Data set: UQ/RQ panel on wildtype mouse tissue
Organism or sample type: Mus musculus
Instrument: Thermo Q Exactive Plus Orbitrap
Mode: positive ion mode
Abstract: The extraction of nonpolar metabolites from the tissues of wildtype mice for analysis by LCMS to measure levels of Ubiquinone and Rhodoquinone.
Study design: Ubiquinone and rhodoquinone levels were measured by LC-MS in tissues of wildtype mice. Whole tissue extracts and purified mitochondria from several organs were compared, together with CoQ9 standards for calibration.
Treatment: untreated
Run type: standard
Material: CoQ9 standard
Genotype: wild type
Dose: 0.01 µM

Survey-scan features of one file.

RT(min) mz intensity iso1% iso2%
4.20 842.6 1.2e4 - -
4.20 900.7 9.7e3 - -
4.21 700.6 4.5e4 52 -
4.21 612.5 4.4e4 51 -
4.21 628.2 4.0e4 - -
4.21 616.5 3.5e4 64 -
4.21 906.6 3.2e4 - -
4.21 694.0 3.2e4 - -
4.21 742.6 2.9e4 - -
4.21 636.0 2.8e4 - -
4.21 774.6 2.7e4 - -
4.21 615.5 2.3e4 - -
4.21 670.5 2.2e4 - -
4.21 624.5 2.0e4 47 -
4.21 636.5 1.8e4 - -
4.21 833.6 1.6e4 - -
4.21 839.1 1.6e4 - -
4.21 795.5 1.3e4 - -
4.21 766.1 1.3e4 - -
4.21 721.5 1.1e4 - -
4.21 805.6 9.0e3 - -
4.22 884.6 4.5e4 - -
4.22 649.0 4.1e4 - -
4.22 780.6 4.0e4 - -
4.22 620.0 3.3e4 27 -
4.22 852.6 2.4e4 - -
4.22 802.6 1.8e4 - -
4.22 860.7 1.8e4 - -
4.22 956.7 1.7e4 - -
4.22 682.6 1.6e4 - -
4.22 843.6 1.6e4 - -
4.22 898.7 9.9e3 - -
4.23 736.0 5.0e4 29 -
4.23 678.0 4.6e4 - -
4.23 879.3 3.6e4 - -
4.23 693.5 3.6e4 - -
4.23 643.5 2.9e4 - -
4.23 616.5 2.8e4 - -
4.23 630.5 2.5e4 - -
4.23 699.5 2.2e4 - -
4.23 839.6 2.2e4 - -
4.23 663.0 2.1e4 - -
4.23 792.6 1.9e4 - -
4.23 810.1 1.9e4 - -
4.23 874.7 1.8e4 71 -
4.23 726.6 1.6e4 - -
4.23 864.6 1.5e4 - -
4.23 650.5 1.5e4 - -
4.23 754.6 1.5e4 - -
4.23 605.0 1.4e4 - -
4.23 641.5 1.2e4 - -
4.23 653.5 1.2e4 - -
4.23 724.1 1.1e4 - -
4.23 850.7 1.1e4 - -
4.24 793.6 5.2e4 62 -
4.24 822.6 5.0e4 49 -
4.24 765.1 4.8e4 - -
4.24 794.1 4.0e4 - -
4.24 656.5 3.9e4 - -
4.24 732.6 3.5e4 63 -
4.24 772.6 3.3e4 - -
4.24 880.6 3.1e4 - -
4.24 823.1 2.8e4 - -
4.24 715.6 2.7e4 - -
4.24 745.6 2.7e4 72 -
4.24 728.6 2.6e4 - -
4.24 718.6 2.6e4 - -
4.24 610.5 2.5e4 60 -
4.24 955.6 2.5e4 76 -
4.24 729.6 2.2e4 - -
4.24 898.8 2.1e4 - -
4.24 654.5 2.0e4 - -
4.24 939.5 1.9e4 - -
4.24 738.6 1.9e4 49 -
4.24 683.5 1.8e4 - -
4.24 669.5 1.7e4 - -
4.24 711.5 1.7e4 - -
4.24 820.6 1.6e4 - -
4.24 930.7 1.3e4 - -
4.24 897.2 1.0e4 - -
4.24 974.7 9.6e3 - -
4.25 707.5 3.5e4 - -
4.25 851.6 2.8e4 - -
4.25 684.6 2.7e4 - -
4.25 695.4 2.6e4 - -
4.25 660.5 2.3e4 - -
4.25 824.6 2.3e4 - -
4.25 756.6 2.1e4 - -
4.25 752.6 2.0e4 - -
4.25 743.6 1.8e4 - -
4.25 769.6 1.6e4 - -
4.25 622.5 1.6e4 - -
4.25 903.7 1.5e4 - -
4.25 635.0 1.2e4 - -
4.25 960.7 1.0e4 - -
4.26 601.5 2.5e4 36 -
4.26 845.6 1.5e4 - -
4.26 804.6 1.5e4 - -
4.26 844.6 1.4e4 - -
4.26 637.5 1.3e4 - -
